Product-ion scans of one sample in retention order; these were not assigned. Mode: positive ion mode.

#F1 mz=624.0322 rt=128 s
Peak m/z   norm. int.
=====================
331.952    2
393.969    3
415.972    2
455.985    3
475.992    3
477.989    6
540.005    13
541.006    2
558.016    3
622.029    100
624.031    2

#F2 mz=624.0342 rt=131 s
Peak m/z   norm. int.
=====================
331.953    2
393.969    5
413.976    3
415.971    2
455.985    3
475.992    3
477.989    6
540.005    13
541.005    3
558.016    4
622.029    100
624.031    2

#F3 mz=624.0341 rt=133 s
Peak m/z   norm. int.
=====================
331.951    3
393.971    4
413.975    2
415.972    2
455.986    4
475.993    4
477.988    5
540.005    16
558.016    5
622.028    100
624.033    2

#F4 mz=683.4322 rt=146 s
Peak m/z   norm. int.
=====================
91.053     7
110.071    7
158.966    6
165.084    8
196.057    7
196.949    6
199.097    6
201.076    6
219.035    7
240.868    7
241.007    7
302.175    7
346.238    6
372.230    8
388.900    10
484.956    7
528.082    6
683.433    100

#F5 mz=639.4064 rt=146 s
Peak m/z   norm. int.
=====================
121.030    4
187.023    4
191.062    4
225.024    4
277.216    4
306.155    4
307.342    5
315.187    4
325.210    4
369.195    4
446.300    4
493.296    4
508.677    4
521.234    4
558.009    4
574.107    4
592.083    4
639.406    100

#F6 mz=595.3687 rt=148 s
Peak m/z   norm. int.
=====================
108.093    9
195.111    8
203.014    10
213.051    7
231.021    9
301.134    14
313.206    7
318.203    10
320.221    8
321.228    8
330.240    8
332.179    8
341.933    12
358.926    8
399.125    7
442.723    8
446.016    7
595.371    100

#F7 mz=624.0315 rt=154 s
Peak m/z   norm. int.
=====================
331.952    3
393.967    5
413.977    2
455.987    3
475.992    3
477.988    7
540.006    15
541.007    2
558.014    6
622.029    100
624.034    3

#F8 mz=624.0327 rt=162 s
Peak m/z   norm. int.
=====================
331.953    2
393.968    3
413.975    3
415.971    2
455.986    4
475.992    3
477.988    4
540.004    10
558.013    5
622.028    100
624.030    3

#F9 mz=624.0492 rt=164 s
Peak m/z   norm. int.
=====================
289.950    2
393.979    3
413.984    3
455.997    3
476.004    4
477.999    6
540.019    13
541.022    2
558.030    5
622.043    100
624.046    3

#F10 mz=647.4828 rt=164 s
Peak m/z   norm. int.
=====================
178.127    9
189.009    6
191.023    6
217.161    7
238.980    6
262.869    6
272.109    6
310.157    6
315.011    7
317.953    7
323.035    7
396.159    7
411.341    7
494.345    6
533.209    6
578.955    7
636.229    6
647.483    100

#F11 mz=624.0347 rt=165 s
Peak m/z   norm. int.
=====================
289.943    2
393.970    4
413.976    3
455.988    3
475.995    3
477.990    6
540.006    13
558.018    5
622.031    100
624.034    4

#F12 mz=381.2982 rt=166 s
Peak m/z   norm. int.
=====================
188.156    49
189.006    27
206.043    26
212.239    41
213.110    33
214.253    100
246.844    30
264.944    29
268.114    31
309.304    27
323.046    31
325.147    31
334.224    32
338.350    28
340.240    30
362.307    30
363.322    27
379.240    28

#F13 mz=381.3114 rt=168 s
Peak m/z   norm. int.
=====================
105.078    23
174.141    23
175.123    28
199.877    23
201.177    26
214.260    63
215.096    25
215.263    37
217.062    27
227.923    25
240.054    27
247.178    25
283.182    26
337.256    25
344.322    23
379.149    23
379.286    31
381.310    100

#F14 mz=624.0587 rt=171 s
Peak m/z   norm. int.
=====================
351.974    2
393.986    4
413.992    3
415.990    3
456.007    3
476.011    4
478.007    6
540.026    16
541.027    2
558.036    6
622.054    100
624.059    3

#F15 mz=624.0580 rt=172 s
Peak m/z   norm. int.
=====================
393.986    3
415.989    3
456.005    3
476.013    3
478.008    7
540.027    13
558.039    5
622.055    100
624.058    3

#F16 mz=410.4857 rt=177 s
Peak m/z   norm. int.
=====================
140.078    7
148.862    9
156.001    7
156.068    6
163.076    6
187.065    8
194.065    8
204.100    7
242.293    18
255.182    7
265.121    6
265.283    6
279.115    6
327.010    7
327.294    8
328.205    6
334.250    6
410.486    100

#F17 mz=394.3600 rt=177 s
Peak m/z   norm. int.
=====================
122.984    4
124.100    5
133.109    6
134.102    19
140.005    5
147.013    5
151.121    5
156.981    5
169.024    5
173.016    5
199.896    5
203.116    5
220.180    5
303.238    6
315.181    5
316.708    5
323.272    15
394.360    100

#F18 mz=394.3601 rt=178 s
Peak m/z   norm. int.
=====================
101.084    2
115.964    2
134.100    22
140.992    2
156.143    2
159.000    2
181.057    2
193.147    2
210.136    2
243.205    2
249.266    2
254.122    2
258.949    2
276.914    2
297.128    2
313.182    2
323.271    3
394.359    100

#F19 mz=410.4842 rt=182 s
Peak m/z   norm. int.
=====================
130.986    9
149.025    16
169.041    8
181.019    10
184.076    11
184.896    10
187.005    9
214.254    10
224.177    12
229.072    8
243.304    8
257.055    11
264.861    10
274.264    11
287.111    8
317.322    8
351.194    9
410.486    100

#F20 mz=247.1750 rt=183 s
Peak m/z   norm. int.
=====================
52.897     8
98.978     11
107.062    17
108.075    8
116.978    10
117.978    12
124.090    100
125.092    11
133.108    10
146.983    8
148.090    30
149.068    12
165.122    9
166.090    11
192.117    11
200.210    10
202.079    8
203.066    9

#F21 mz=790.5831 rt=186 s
Peak m/z   norm. int.
=====================
65.025     5
109.102    7
153.131    5
184.077    8
192.197    5
203.067    5
265.260    11
267.275    10
268.277    7
341.313    11
352.299    7
380.836    5
600.773    7
603.549    7
604.562    13
605.569    100
606.573    36
607.566    9

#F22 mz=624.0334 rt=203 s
Peak m/z   norm. int.
=====================
331.954    4
351.961    3
393.969    5
413.974    3
455.985    3
475.992    4
477.989    6
540.004    17
541.009    2
558.017    5
622.029    100

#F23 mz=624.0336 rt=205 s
Peak m/z   norm. int.
=====================
331.953    2
351.959    2
393.970    5
413.975    2
415.971    3
455.985    4
475.990    2
477.988    6
540.005    17
541.006    3
558.015    6
622.029    100
624.031    3

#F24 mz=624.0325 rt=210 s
Peak m/z   norm. int.
=====================
331.952    3
393.969    4
413.974    3
415.971    4
455.987    4
475.992    4
477.989    7
540.005    16
541.008    2
558.016    5
622.029    100
624.034    3

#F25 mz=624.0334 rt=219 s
Peak m/z   norm. int.
=====================
393.969    3
415.971    2
455.985    3
475.992    5
477.988    6
540.005    12
558.015    5
622.029    100
624.035    3

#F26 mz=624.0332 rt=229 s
Peak m/z   norm. int.
=====================
331.952    3
351.960    2
393.969    3
413.974    4
415.971    3
455.986    4
475.991    3
477.988    8
540.005    17
558.017    5
622.029    100
624.033    3

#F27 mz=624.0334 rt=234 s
Peak m/z   norm. int.
=====================
289.942    2
393.969    3
413.977    3
415.973    2
455.986    3
475.993    3
477.987    6
540.005    14
558.016    5
622.029    100
624.032    3

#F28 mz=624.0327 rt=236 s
Peak m/z   norm. int.
=====================
331.952    2
393.969    4
413.976    3
415.972    3
455.987    4
475.993    3
477.989    6
540.005    15
558.015    6
622.029    100
624.032    3

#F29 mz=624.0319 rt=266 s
Peak m/z   norm. int.
=====================
331.952    2
393.968    3
455.986    3
475.991    3
477.988    5
540.004    13
558.016    4
622.029    100
624.031    2

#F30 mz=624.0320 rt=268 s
Peak m/z   norm. int.
=====================
331.952    2
393.970    3
413.975    3
415.970    2
455.985    3
475.991    4
477.988    5
540.004    14
558.015    4
622.028    100
624.031    2

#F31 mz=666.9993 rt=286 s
Peak m/z   norm. int.
=====================
475.993    3
477.985    4
540.005    11
541.008    2
558.014    4
621.913    2
622.027    100
623.030    17
624.031    4

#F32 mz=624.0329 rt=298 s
Peak m/z   norm. int.
=====================
331.953    2
393.969    3
413.974    2
455.986    3
475.992    3
477.988    4
540.004    13
558.014    4
622.029    100
624.030    3

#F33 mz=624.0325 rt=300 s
Peak m/z   norm. int.
=====================
393.969    3
455.985    3
475.992    3
477.988    5
540.005    12
558.015    4
622.029    100
624.034    2

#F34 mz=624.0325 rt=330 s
Peak m/z   norm. int.
=====================
393.969    3
455.986    2
475.991    3
477.988    5
540.005    13
558.015    4
622.029    100

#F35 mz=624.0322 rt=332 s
Peak m/z   norm. int.
=====================
393.969    4
455.985    2
475.992    3
477.988    5
540.005    11
541.004    2
558.016    4
622.029    100
624.031    2

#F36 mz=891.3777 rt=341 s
Peak m/z   norm. int.
=====================
120.082    100
129.101    79
130.063    21
130.103    19
136.075    26
141.066    16
143.119    17
159.089    30
169.135    23
187.105    21
199.069    23
212.100    34
213.089    23
226.118    31
244.094    46
283.140    25
355.189    18
364.177    17

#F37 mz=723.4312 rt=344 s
Peak m/z   norm. int.
=====================
110.070    59
115.088    28
120.079    100
129.101    99
136.073    64
153.100    24
156.073    25
159.091    47
169.099    33
216.099    36
216.130    37
235.108    32
237.132    38
283.143    25
284.129    34
298.134    25
346.197    28
613.373    31

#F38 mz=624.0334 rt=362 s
Peak m/z   norm. int.
=====================
331.953    2
393.970    4
413.975    2
415.970    3
455.985    4
475.992    3
477.988    5
540.005    14
558.015    5
622.028    100
624.034    2

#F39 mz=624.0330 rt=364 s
Peak m/z   norm. int.
=====================
331.953    2
393.969    4
413.977    2
415.973    3
455.986    4
475.994    3
477.988    5
540.006    13
541.008    2
558.017    6
622.029    100
624.031    3

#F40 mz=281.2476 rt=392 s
Peak m/z   norm. int.
=====================
91.067     6
93.075     6
107.084    9
121.028    14
121.132    6
134.095    8
135.117    10
139.112    6
148.028    6
149.022    100
149.131    11
150.028    25
151.025    6
154.126    7
167.039    9
191.178    6
210.215    6
219.167    6

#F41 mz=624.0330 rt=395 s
Peak m/z   norm. int.
=====================
331.956    2
393.969    3
413.975    2
415.970    2
455.985    2
475.993    3
477.987    6
540.005    13
558.015    6
622.028    100
624.031    3

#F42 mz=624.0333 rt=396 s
Peak m/z   norm. int.
=====================
331.954    2
393.970    4
413.976    2
415.970    3
455.984    4
475.991    3
477.986    7
540.005    15
541.007    3
558.015    5
622.028    100
624.031    3

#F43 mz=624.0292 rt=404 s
Peak m/z   norm. int.
=====================
289.939    3
351.959    3
393.966    4
413.973    3
415.970    2
455.984    4
475.989    4
477.984    6
540.001    15
541.000    3
558.012    5
622.025    100
624.028    3

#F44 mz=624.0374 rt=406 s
Peak m/z   norm. int.
=====================
331.954    3
393.971    3
413.980    2
415.972    2
455.991    3
475.996    4
477.993    7
540.010    12
541.012    3
558.020    5
622.034    100
624.037    2

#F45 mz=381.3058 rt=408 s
Peak m/z   norm. int.
=====================
109.104    20
135.124    22
139.120    22
153.130    24
158.194    22
163.026    26
167.143    19
173.111    19
182.032    20
184.892    21
186.053    22
189.882    22
203.099    23
214.257    100
277.133    20
327.197    20
331.855    20
381.308    28

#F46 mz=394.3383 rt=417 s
Peak m/z   norm. int.
=====================
123.076    3
123.118    4
134.093    23
135.097    3
153.018    3
162.905    4
184.981    3
185.043    5
207.173    4
248.772    3
259.201    3
323.255    9
337.171    3
339.188    4
349.226    3
355.192    4
392.381    3
394.338    100

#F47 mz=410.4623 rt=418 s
Peak m/z   norm. int.
=====================
149.019    7
152.917    10
172.109    6
202.091    6
204.080    7
214.244    12
216.032    8
237.160    6
242.274    10
243.087    10
244.030    7
246.121    7
280.147    7
289.209    8
312.094    6
313.159    6
318.209    9
410.462    100

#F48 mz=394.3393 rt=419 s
Peak m/z   norm. int.
=====================
94.064     2
104.872    2
123.856    2
128.976    2
134.093    13
135.097    5
136.106    2
156.977    2
157.047    2
229.076    2
272.151    2
282.214    2
284.295    2
295.213    2
322.246    4
323.256    6
325.262    3
394.339    100

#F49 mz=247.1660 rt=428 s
Peak m/z   norm. int.
=====================
95.084     9
106.068    10
107.059    15
108.063    8
115.963    9
117.957    8
124.087    100
148.086    33
149.140    9
160.957    10
165.112    9
176.983    7
189.113    8
202.137    8
204.797    10
206.939    8
229.892    6
230.894    10

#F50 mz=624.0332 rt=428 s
Peak m/z   norm. int.
=====================
393.969    3
413.976    3
415.974    3
455.989    3
475.992    4
477.990    5
540.005    14
541.005    2
558.015    4
622.029    100
624.030    5

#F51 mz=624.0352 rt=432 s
Peak m/z   norm. int.
=====================
393.969    3
413.976    2
415.968    3
455.986    4
475.994    4
477.988    4
540.005    14
541.005    3
558.017    5
622.030    100
624.031    4

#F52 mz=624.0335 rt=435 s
Peak m/z   norm. int.
=====================
393.968    4
413.976    4
415.974    2
455.985    3
475.993    2
477.986    5
540.005    13
541.009    3
558.016    4
622.029    100
624.029    3

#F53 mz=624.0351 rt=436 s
Peak m/z   norm. int.
=====================
331.952    2
393.972    3
413.977    3
455.988    3
457.982    2
475.993    4
477.989    4
540.005    13
541.008    2
558.017    4
559.017    2
622.030    100
624.034    3

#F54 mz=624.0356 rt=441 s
Peak m/z   norm. int.
=====================
351.960    3
393.972    4
413.977    3
415.973    2
455.987    3
475.992    5
477.988    7
540.006    14
541.009    2
558.017    5
622.029    100
624.031    3

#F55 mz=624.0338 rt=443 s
Peak m/z   norm. int.
=====================
331.953    4
351.961    3
393.968    4
413.975    3
415.970    3
455.985    4
475.993    5
477.991    6
540.006    14
541.008    2
558.016    7
622.029    100
624.035    3

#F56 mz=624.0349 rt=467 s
Peak m/z   norm. int.
=====================
331.954    2
393.969    4
413.977    2
415.973    2
455.986    3
475.993    3
477.988    7
540.006    14
541.005    2
558.014    5
622.029    100
624.034    2

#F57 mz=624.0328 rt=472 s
Peak m/z   norm. int.
=====================
289.942    3
331.953    3
393.971    4
413.976    3
415.971    2
455.987    3
475.991    3
477.989    7
540.005    13
541.008    3
558.015    6
622.029    100
624.034    2

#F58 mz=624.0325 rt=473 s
Peak m/z   norm. int.
=====================
331.952    3
393.970    5
413.975    3
455.987    4
475.995    4
477.988    7
540.006    17
541.008    2
558.014    5
622.029    100
624.034    3

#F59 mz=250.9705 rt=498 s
Peak m/z   norm. int.
=====================
99.984     8
100.940    8
113.963    9
115.959    100
116.957    12
131.052    8
133.970    13
136.012    7
152.944    7
158.925    7
165.917    8
167.915    21
170.961    7
185.925    21
220.904    8
227.886    7
233.043    7
244.817    8

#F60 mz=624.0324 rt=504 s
Peak m/z   norm. int.
=====================
393.971    4
413.974    3
415.970    2
455.986    3
475.991    4
477.988    5
540.005    13
558.015    5
622.029    100

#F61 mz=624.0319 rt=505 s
Peak m/z   norm. int.
=====================
331.952    3
393.970    3
415.972    2
455.986    3
475.993    3
477.988    5
540.005    14
558.015    4
622.029    100
624.032    2

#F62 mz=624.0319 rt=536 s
Peak m/z   norm. int.
=====================
393.970    3
455.987    2
475.993    3
477.988    5
540.005    12
558.014    5
622.029    100
624.031    2

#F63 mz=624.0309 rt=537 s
Peak m/z   norm. int.
=====================
393.969    3
413.975    2
415.970    2
455.985    3
475.991    3
477.987    5
540.004    12
558.015    4
622.028    100
624.031    3

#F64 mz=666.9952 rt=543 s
Peak m/z   norm. int.
=====================
398.959    2
475.990    2
477.985    3
540.003    10
558.011    4
622.027    100
622.153    2
623.027    16
624.040    3

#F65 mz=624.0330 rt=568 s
Peak m/z   norm. int.
=====================
393.970    4
413.976    2
415.971    2
455.986    3
475.992    4
477.988    5
540.005    13
558.015    5
622.029    100

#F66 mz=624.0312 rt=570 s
Peak m/z   norm. int.
=====================
393.969    3
415.971    3
455.985    4
475.993    3
477.988    5
540.006    11
558.014    4
622.029    100
624.033    2

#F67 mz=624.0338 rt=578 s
Peak m/z   norm. int.
=====================
393.970    3
413.976    2
415.971    3
455.986    3
475.992    4
477.989    5
540.006    14
541.005    2
558.016    5
622.029    100
624.033    2

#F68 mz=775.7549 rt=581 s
Peak m/z   norm. int.
=====================
104.054    17
110.068    23
120.081    100
129.102    52
136.074    28
141.105    20
159.089    58
169.131    19
183.113    14
185.130    15
201.126    16
215.141    14
216.137    16
217.083    20
226.154    16
240.133    14
243.139    17
555.316    14

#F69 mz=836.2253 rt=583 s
Peak m/z   norm. int.
=====================
110.071    74
120.080    76
129.101    92
131.068    26
136.075    100
159.093    36
183.153    29
201.126    38
216.098    29
228.135    53
237.131    39
284.122    31
286.136    26
298.142    37
437.176    26
513.283    49
627.336    30
671.383    35

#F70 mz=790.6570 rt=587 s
Peak m/z   norm. int.
=====================
110.071    42
120.082    61
129.101    100
131.048    25
136.077    49
145.097    25
159.091    56
195.079    28
199.107    35
216.099    37
233.126    28
234.125    26
239.115    26
244.095    26
245.133    25
389.150    33
455.183    31
564.318    28

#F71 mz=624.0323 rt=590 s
Peak m/z   norm. int.
=====================
331.952    2
393.970    3
413.976    2
415.972    2
455.988    3
475.992    4
477.988    7
540.005    13
541.005    3
558.015    4
622.029    100
624.034    3

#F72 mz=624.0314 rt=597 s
Peak m/z   norm. int.
=====================
393.970    3
413.977    2
415.971    2
455.987    3
475.993    3
477.989    6
540.006    12
558.015    5
622.030    100
624.033    3

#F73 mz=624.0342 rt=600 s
Peak m/z   norm. int.
=====================
331.953    3
393.970    4
413.977    2
415.971    2
455.986    4
475.991    3
477.987    8
540.004    15
541.009    3
558.014    4
622.029    100
624.032    3

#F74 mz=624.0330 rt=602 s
Peak m/z   norm. int.
=====================
331.953    3
393.969    4
413.974    3
415.972    2
455.986    3
475.991    3
477.989    7
540.005    15
558.015    5
622.029    100
624.032    2

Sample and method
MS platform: maXis
Method: aqueous extract, maXis
Run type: blank
Data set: Human dataset
Repository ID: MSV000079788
